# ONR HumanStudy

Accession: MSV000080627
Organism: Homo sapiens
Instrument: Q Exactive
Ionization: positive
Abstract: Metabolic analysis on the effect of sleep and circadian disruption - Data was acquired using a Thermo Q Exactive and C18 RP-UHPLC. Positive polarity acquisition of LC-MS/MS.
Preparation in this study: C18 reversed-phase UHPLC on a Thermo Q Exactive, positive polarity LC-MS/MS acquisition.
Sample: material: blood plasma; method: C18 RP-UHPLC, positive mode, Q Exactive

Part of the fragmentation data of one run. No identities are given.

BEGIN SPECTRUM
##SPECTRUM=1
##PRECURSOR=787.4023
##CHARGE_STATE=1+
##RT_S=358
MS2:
{339.2495, 100}
{619.4908, 96}
{620.4914, 36}
{184.0732, 31}
{340.2573, 6}
{266.2795, 5}
END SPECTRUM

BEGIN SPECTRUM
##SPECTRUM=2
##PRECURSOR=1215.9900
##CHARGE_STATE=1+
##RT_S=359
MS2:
{619.4893, 100}
{339.2503, 59}
{620.4933, 36}
{361.2314, 29}
{641.4859, 12}
{340.2582, 5}
{500.5900, 3}
{459.2839, 3}
{100.9720, 3}
END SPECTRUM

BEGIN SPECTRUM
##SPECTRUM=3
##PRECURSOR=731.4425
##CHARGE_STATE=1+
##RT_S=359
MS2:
{663.4529, 100}
{664.4683, 40}
{359.2231, 28}
{184.0750, 10}
{476.5383, 8}
{552.8109, 6}
{103.8833, 5}
{89.0604, 5}
{76.9226, 5}
END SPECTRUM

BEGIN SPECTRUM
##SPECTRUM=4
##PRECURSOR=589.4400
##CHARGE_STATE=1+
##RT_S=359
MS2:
{589.4445, 100}
{549.3948, 4}
{341.2117, 3}
{248.2058, 2}
{337.2394, 2}
{222.1762, 2}
{313.3859, 2}
{133.9978, 2}
{90.9770, 2}
{402.1593, 2}
END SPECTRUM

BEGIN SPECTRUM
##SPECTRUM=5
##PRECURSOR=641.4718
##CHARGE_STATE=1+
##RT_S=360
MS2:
{361.2318, 100}
{641.4722, 28}
{362.2350, 20}
{325.2102, 4}
{359.2169, 3}
{343.2220, 2}
END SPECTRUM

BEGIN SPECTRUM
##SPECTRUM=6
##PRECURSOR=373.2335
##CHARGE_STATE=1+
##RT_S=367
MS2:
{90.9765, 100}
{327.2258, 70}
{328.2291, 22}
{373.2377, 16}
{158.9654, 4}
{266.1830, 3}
{266.7496, 2}
{280.9199, 2}
END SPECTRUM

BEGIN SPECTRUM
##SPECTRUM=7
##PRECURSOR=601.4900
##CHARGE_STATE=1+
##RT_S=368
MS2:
{601.4847, 100}
{267.1342, 14}
{324.2063, 8}
{90.9773, 5}
{77.9695, 5}
{163.0010, 4}
{469.8063, 4}
{430.6784, 4}
{101.9186, 4}
END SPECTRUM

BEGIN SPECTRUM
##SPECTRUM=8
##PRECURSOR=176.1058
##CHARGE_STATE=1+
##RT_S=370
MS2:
{135.0791, 100}
{176.1077, 71}
{134.0712, 40}
{82.0527, 28}
{107.9678, 24}
{88.0222, 20}
{95.0611, 19}
{136.0873, 9}
{119.0503, 8}
{94.0529, 8}
END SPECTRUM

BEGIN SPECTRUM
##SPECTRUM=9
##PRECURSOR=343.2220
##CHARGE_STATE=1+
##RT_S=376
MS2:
{343.2219, 100}
{299.1995, 23}
{90.9774, 20}
{107.9677, 19}
{89.0601, 6}
{133.0871, 5}
{69.0431, 4}
{80.0019, 3}
{52.9227, 3}
END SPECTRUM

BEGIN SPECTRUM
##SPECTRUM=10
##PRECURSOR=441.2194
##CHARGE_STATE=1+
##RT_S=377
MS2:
{90.9765, 100}
{327.2258, 69}
{373.2318, 62}
{328.2358, 18}
{374.2440, 16}
{158.9651, 14}
{59.0612, 8}
{401.7636, 5}
{73.0290, 4}
{423.0264, 4}
END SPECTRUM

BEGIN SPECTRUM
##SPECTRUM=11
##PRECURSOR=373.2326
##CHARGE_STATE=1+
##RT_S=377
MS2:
{90.9765, 100}
{327.2264, 77}
{328.2289, 19}
{373.2374, 15}
{158.9656, 4}
{238.9108, 3}
{336.6700, 3}
{261.2380, 2}
{157.0697, 2}
END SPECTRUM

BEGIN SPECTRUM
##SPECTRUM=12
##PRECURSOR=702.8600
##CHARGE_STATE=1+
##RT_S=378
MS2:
{226.9515, 100}
{90.9765, 85}
{158.9661, 74}
{265.2707, 33}
{264.2675, 29}
{294.9415, 16}
{465.8351, 6}
{362.9360, 6}
{266.2769, 6}
{610.7978, 5}
END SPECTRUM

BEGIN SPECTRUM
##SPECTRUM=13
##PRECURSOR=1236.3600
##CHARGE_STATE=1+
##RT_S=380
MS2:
{91.0573, 100}
{237.0791, 70}
{299.0605, 51}
{355.0698, 40}
{359.0283, 37}
{73.0470, 33}
{167.0577, 31}
{285.0093, 30}
{225.0462, 25}
{356.0694, 22}
END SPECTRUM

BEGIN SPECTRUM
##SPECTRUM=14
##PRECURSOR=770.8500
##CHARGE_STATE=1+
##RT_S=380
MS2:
{226.9514, 100}
{158.9640, 55}
{90.9765, 55}
{294.9427, 10}
{362.9304, 6}
{436.4041, 6}
{572.4730, 6}
{91.9285, 6}
{128.8987, 5}
{454.1571, 5}
END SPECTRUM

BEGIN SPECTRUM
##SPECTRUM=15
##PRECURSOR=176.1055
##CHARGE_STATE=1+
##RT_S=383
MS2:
{135.0791, 100}
{176.1076, 69}
{134.0714, 45}
{82.0526, 31}
{95.0602, 26}
{88.0214, 22}
{94.0532, 15}
{107.9678, 14}
{136.0879, 13}
{90.9770, 10}
END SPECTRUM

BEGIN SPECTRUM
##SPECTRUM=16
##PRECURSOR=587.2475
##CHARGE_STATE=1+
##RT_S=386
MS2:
{519.2612, 100}
{520.2654, 39}
{315.1941, 11}
{113.0718, 6}
{521.2714, 5}
{90.9772, 4}
{529.6962, 3}
{458.8839, 3}
{80.9485, 3}
{521.8177, 3}
END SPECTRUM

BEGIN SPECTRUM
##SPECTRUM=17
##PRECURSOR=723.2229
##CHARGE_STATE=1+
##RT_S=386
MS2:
{519.2607, 100}
{520.2744, 34}
{90.9772, 11}
{266.2609, 8}
{595.1723, 7}
{416.4672, 7}
{395.9076, 6}
{77.9785, 6}
{281.7659, 6}
{198.2019, 6}
END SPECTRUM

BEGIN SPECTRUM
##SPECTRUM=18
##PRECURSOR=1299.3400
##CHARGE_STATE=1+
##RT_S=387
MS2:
{91.0572, 100}
{355.0772, 32}
{357.0743, 31}
{285.0138, 28}
{299.0654, 26}
{73.0477, 23}
{301.0640, 20}
{167.0571, 19}
{359.0308, 11}
{225.0448, 11}
END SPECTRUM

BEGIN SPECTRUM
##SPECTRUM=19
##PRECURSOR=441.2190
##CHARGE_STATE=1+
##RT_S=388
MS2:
{90.9765, 100}
{327.2260, 64}
{373.2321, 57}
{374.2423, 18}
{328.2362, 16}
{158.9659, 15}
{59.0611, 7}
{271.1576, 4}
{213.0626, 4}
{73.0289, 3}
END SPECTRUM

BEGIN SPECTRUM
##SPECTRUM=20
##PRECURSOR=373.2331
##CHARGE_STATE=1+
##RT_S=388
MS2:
{90.9766, 100}
{327.2264, 86}
{373.2361, 18}
{328.2290, 17}
{158.9654, 4}
{303.7135, 2}
{226.2772, 2}
{121.9150, 2}
END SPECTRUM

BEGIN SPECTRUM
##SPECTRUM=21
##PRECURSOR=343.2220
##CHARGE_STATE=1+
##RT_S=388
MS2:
{343.2213, 100}
{299.2002, 25}
{90.9775, 19}
{107.9677, 17}
{299.1693, 7}
{247.1614, 4}
{90.9720, 4}
{168.0180, 4}
{78.0236, 4}
{52.0763, 3}
END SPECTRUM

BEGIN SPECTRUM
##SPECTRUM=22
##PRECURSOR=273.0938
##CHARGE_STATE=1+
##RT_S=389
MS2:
{273.0938, 100}
{150.1046, 7}
{233.0783, 1}
{118.9725, 1}
{90.9771, 1}
{134.9938, 1}
{68.0173, 1}
{62.9827, 1}
{68.0501, 1}
{96.9529, 1}
END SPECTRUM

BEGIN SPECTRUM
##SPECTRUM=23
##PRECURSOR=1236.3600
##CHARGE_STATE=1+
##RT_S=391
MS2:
{91.0572, 100}
{237.0791, 76}
{355.0696, 59}
{299.0611, 49}
{359.0353, 41}
{285.0089, 40}
{73.0477, 30}
{356.0766, 28}
{360.0336, 27}
{239.0980, 25}
END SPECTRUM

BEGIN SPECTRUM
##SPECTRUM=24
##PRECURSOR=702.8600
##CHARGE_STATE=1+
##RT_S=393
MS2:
{226.9512, 100}
{158.9639, 65}
{90.9765, 61}
{362.9328, 12}
{294.9423, 11}
{91.0579, 4}
{607.9402, 3}
{359.0292, 3}
{227.9575, 3}
{396.0995, 3}
END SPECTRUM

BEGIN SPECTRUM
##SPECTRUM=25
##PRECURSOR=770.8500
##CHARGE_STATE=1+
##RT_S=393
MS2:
{226.9512, 100}
{90.9765, 69}
{158.9661, 66}
{294.9410, 7}
{362.9310, 6}
{141.9031, 4}
{364.1517, 4}
{332.1222, 4}
{195.8821, 3}
{107.9797, 3}
END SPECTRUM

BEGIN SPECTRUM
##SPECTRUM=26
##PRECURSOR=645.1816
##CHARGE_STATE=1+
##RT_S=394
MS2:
{373.2321, 100}
{90.9765, 64}
{327.2264, 59}
{374.2434, 31}
{328.2357, 30}
{158.9657, 12}
{343.2261, 10}
{545.5317, 8}
{158.1510, 7}
{486.8532, 6}
END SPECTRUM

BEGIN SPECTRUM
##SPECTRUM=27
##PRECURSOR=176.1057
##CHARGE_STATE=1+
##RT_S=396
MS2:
{135.0792, 100}
{176.1055, 55}
{134.0714, 45}
{82.0526, 37}
{88.0223, 27}
{107.9678, 21}
{95.0611, 17}
{94.0531, 15}
{90.9774, 8}
{136.0495, 8}
END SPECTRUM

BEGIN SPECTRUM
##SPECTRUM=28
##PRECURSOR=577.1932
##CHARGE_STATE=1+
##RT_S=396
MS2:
{373.2325, 100}
{90.9765, 99}
{327.2258, 69}
{328.2354, 24}
{374.2401, 20}
{158.9662, 7}
{358.0595, 6}
{337.3622, 6}
{226.9534, 5}
{150.0923, 5}
END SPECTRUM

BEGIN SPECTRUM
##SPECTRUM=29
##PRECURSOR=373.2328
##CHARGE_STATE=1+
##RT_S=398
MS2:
{90.9765, 100}
{327.2260, 80}
{373.2356, 21}
{328.2305, 19}
{62.9820, 2}
END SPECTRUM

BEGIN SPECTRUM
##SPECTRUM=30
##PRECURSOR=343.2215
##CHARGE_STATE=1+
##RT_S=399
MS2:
{343.2213, 100}
{90.9774, 22}
{299.1995, 22}
{89.0598, 6}
{163.0760, 6}
{303.1227, 5}
{251.1352, 5}
{280.3260, 5}
{337.8420, 5}
{132.9083, 5}
END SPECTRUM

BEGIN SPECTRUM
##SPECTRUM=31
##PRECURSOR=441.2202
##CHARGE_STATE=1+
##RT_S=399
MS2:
{90.9765, 100}
{373.2321, 90}
{327.2262, 84}
{374.2431, 19}
{158.9657, 17}
{328.2348, 13}
{59.0611, 7}
{271.1554, 5}
{253.7300, 4}
{61.0423, 3}
END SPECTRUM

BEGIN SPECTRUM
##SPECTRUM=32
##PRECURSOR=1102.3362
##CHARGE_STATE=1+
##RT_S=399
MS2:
{237.0789, 100}
{238.0834, 30}
{239.0761, 20}
{474.2491, 3}
{478.4620, 3}
{754.7639, 3}
{604.6338, 3}
{591.5216, 3}
{252.2003, 3}
{91.0576, 2}
END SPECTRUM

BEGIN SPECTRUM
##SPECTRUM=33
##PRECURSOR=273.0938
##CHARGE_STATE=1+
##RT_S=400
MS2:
{273.0937, 100}
{150.1028, 7}
{233.0787, 2}
{118.9721, 1}
{256.2657, 1}
{90.9773, 1}
{50.9365, 1}
END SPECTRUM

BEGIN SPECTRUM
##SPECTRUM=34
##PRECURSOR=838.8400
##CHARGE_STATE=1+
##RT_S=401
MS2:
{226.9513, 100}
{158.9661, 55}
{90.9765, 52}
{362.9304, 10}
{294.9415, 7}
{401.8392, 6}
{73.0290, 6}
{257.1773, 5}
{399.3569, 5}
{145.8654, 5}
END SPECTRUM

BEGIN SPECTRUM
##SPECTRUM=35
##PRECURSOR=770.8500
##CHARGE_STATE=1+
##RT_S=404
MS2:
{226.9512, 100}
{158.9639, 56}
{90.9765, 54}
{362.9323, 10}
{294.9412, 9}
{430.9244, 3}
{227.9583, 3}
{646.1748, 2}
{218.9033, 2}
{338.7432, 2}
END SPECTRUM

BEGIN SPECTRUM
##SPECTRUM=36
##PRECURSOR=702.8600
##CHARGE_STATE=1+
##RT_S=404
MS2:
{226.9514, 100}
{90.9765, 84}
{158.9640, 81}
{294.9389, 13}
{362.9331, 9}
{226.9307, 5}
{227.9568, 3}
{308.8526, 3}
{159.9698, 2}
{598.0303, 2}
END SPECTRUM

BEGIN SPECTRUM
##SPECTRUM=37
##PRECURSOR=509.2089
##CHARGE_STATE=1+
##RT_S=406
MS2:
{327.2258, 100}
{90.9765, 93}
{373.2322, 80}
{328.2352, 22}
{374.2431, 19}
{158.9651, 7}
{57.0705, 4}
{89.0603, 4}
{73.0292, 4}
{197.1934, 4}
END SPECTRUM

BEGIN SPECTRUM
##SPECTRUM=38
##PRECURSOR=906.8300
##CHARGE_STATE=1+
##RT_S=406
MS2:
{226.9514, 100}
{158.9640, 53}
{90.9765, 41}
{362.9297, 10}
{639.3948, 7}
{697.4085, 7}
{485.6914, 7}
{827.6071, 7}
{85.9238, 6}
{251.2034, 6}
END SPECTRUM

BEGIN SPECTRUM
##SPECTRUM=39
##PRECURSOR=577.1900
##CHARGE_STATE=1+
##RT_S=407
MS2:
{373.2314, 100}
{90.9765, 84}
{327.2258, 74}
{374.2430, 28}
{164.9218, 23}
{328.2338, 12}
{158.9655, 9}
{396.9099, 7}
{470.4277, 7}
{226.9532, 6}
END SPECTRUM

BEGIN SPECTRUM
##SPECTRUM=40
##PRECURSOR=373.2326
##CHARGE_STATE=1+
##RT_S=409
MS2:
{90.9765, 100}
{327.2257, 81}
{328.2298, 18}
{158.9651, 5}
{336.0886, 3}
{260.8927, 3}
{152.1608, 3}
END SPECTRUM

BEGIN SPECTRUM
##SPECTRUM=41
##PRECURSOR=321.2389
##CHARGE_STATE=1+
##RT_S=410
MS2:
{255.0574, 100}
{184.8886, 35}
{184.9829, 26}
{90.9772, 6}
{209.2539, 5}
{58.9121, 5}
{72.9124, 4}
{95.0860, 4}
END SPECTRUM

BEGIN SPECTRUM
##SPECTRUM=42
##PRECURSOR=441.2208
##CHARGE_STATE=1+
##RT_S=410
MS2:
{90.9765, 100}
{327.2260, 96}
{373.2316, 81}
{374.2419, 20}
{328.2357, 17}
{158.9654, 8}
{271.1562, 7}
{73.0288, 6}
{59.0609, 5}
{252.7524, 4}
END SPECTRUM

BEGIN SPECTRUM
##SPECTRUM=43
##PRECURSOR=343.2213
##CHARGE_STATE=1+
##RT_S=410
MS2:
{343.2221, 100}
{299.1984, 22}
{90.9774, 19}
{107.9674, 11}
{89.0600, 7}
{105.0346, 6}
{129.9058, 5}
{163.0773, 5}
END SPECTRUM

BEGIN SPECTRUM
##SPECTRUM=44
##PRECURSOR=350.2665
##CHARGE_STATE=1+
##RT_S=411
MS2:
{350.2657, 100}
{304.2598, 77}
{305.2692, 17}
{283.0921, 8}
{90.9771, 7}
{311.1284, 5}
{98.1364, 3}
{71.0864, 3}
END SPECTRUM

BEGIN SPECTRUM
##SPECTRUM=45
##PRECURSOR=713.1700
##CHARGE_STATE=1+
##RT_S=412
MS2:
{373.2336, 100}
{327.2269, 66}
{90.9764, 57}
{164.9220, 15}
{374.2401, 11}
{642.2143, 7}
{140.8604, 7}
{656.9136, 7}
{157.1820, 6}
{164.0252, 6}
END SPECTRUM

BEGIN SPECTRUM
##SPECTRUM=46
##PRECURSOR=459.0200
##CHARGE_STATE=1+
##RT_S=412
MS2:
{255.0574, 100}
{323.0505, 30}
{90.9771, 16}
{256.0625, 12}
{89.0600, 10}
{446.2410, 8}
{288.8125, 8}
{366.1762, 7}
{191.1115, 7}
{158.9646, 7}
END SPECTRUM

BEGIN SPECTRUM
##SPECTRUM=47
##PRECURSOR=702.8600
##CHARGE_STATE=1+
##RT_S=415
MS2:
{226.9511, 100}
{90.9764, 79}
{158.9639, 72}
{362.9326, 8}
{294.9421, 8}
{226.9310, 4}
{227.9574, 2}
{91.0577, 2}
END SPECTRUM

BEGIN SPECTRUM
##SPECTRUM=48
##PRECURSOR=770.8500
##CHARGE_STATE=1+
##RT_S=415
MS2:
{226.9512, 100}
{158.9638, 74}
{90.9765, 63}
{362.9321, 14}
{294.9422, 13}
{227.9567, 5}
{226.9308, 5}
{580.0590, 3}
{412.7525, 2}
{66.0752, 2}
END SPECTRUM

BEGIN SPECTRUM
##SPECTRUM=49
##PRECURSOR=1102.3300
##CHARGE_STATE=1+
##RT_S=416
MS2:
{237.0788, 100}
{238.0836, 32}
{239.0809, 18}
{181.0724, 5}
{223.0668, 4}
{564.0634, 4}
{289.9159, 3}
{311.1006, 3}
{606.1688, 3}
{592.8354, 3}
END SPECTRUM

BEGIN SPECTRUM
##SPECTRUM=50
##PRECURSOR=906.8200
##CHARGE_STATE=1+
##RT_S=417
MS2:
{226.9514, 100}
{158.9641, 64}
{90.9765, 59}
{362.9326, 9}
{294.9416, 8}
{201.9296, 4}
END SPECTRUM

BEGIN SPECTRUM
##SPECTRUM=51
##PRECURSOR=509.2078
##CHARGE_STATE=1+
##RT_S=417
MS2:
{90.9765, 100}
{327.2262, 81}
{373.2332, 81}
{374.2420, 26}
{328.2351, 21}
{158.9655, 9}
{234.2569, 4}
{57.0708, 4}
{61.0888, 3}
{65.9669, 3}
END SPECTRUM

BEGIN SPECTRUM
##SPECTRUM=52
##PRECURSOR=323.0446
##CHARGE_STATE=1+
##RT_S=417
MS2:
{255.0575, 100}
{90.9765, 39}
{256.0653, 20}
{118.9723, 6}
{57.0706, 6}
{158.0888, 5}
{60.0452, 5}
{187.8817, 5}
{97.1018, 5}
END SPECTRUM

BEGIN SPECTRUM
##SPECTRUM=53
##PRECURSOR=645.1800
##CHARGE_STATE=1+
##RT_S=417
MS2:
{373.2314, 100}
{90.9764, 81}
{327.2269, 75}
{374.2419, 23}
{262.2555, 9}
{585.4074, 6}
{176.8065, 5}
{82.0295, 5}
END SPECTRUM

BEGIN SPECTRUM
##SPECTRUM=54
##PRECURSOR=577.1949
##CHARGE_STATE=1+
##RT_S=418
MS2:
{327.2259, 100}
{373.2324, 94}
{90.9766, 85}
{374.2415, 26}
{328.2334, 7}
{164.9224, 6}
{294.3375, 6}
{105.9019, 5}
{72.9762, 4}
END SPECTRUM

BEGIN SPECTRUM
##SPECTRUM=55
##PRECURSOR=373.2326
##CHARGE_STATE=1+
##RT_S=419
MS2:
{90.9766, 100}
{327.2265, 90}
{328.2295, 24}
{158.9655, 5}
{238.9108, 3}
{327.8813, 3}
{170.9657, 2}
{301.8699, 2}
END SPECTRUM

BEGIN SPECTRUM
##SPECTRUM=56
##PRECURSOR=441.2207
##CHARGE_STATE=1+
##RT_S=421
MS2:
{90.9766, 100}
{327.2260, 79}
{373.2326, 75}
{328.2316, 23}
{374.2418, 20}
{59.0611, 15}
{158.9650, 11}
{73.0291, 4}
{310.1151, 4}
{330.1834, 4}
END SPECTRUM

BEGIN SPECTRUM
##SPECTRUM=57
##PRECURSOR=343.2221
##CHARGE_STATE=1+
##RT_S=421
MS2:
{343.2214, 100}
{90.9775, 18}
{299.1994, 18}
{107.9678, 4}
{280.9574, 4}
{328.9630, 4}
{148.0720, 3}
END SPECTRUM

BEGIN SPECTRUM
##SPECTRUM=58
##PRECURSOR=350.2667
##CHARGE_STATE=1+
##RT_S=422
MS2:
{350.2663, 100}
{304.2607, 93}
{305.2672, 13}
{311.1284, 13}
{311.2017, 9}
{311.1647, 8}
{90.9771, 7}
{160.9431, 6}
END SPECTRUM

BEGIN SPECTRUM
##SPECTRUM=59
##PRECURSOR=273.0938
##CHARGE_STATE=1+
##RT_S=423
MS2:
{273.0937, 100}
{150.1046, 3}
{118.9727, 3}
{233.0775, 2}
{57.0706, 1}
{198.0382, 1}
{246.9058, 1}
{266.0739, 1}
{90.9773, 1}
{105.9822, 1}
END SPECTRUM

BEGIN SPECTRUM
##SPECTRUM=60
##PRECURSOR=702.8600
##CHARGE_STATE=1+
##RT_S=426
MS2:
{226.9512, 100}
{90.9765, 81}
{158.9639, 65}
{294.9370, 11}
{362.9264, 9}
{227.9570, 3}
{91.0582, 2}
END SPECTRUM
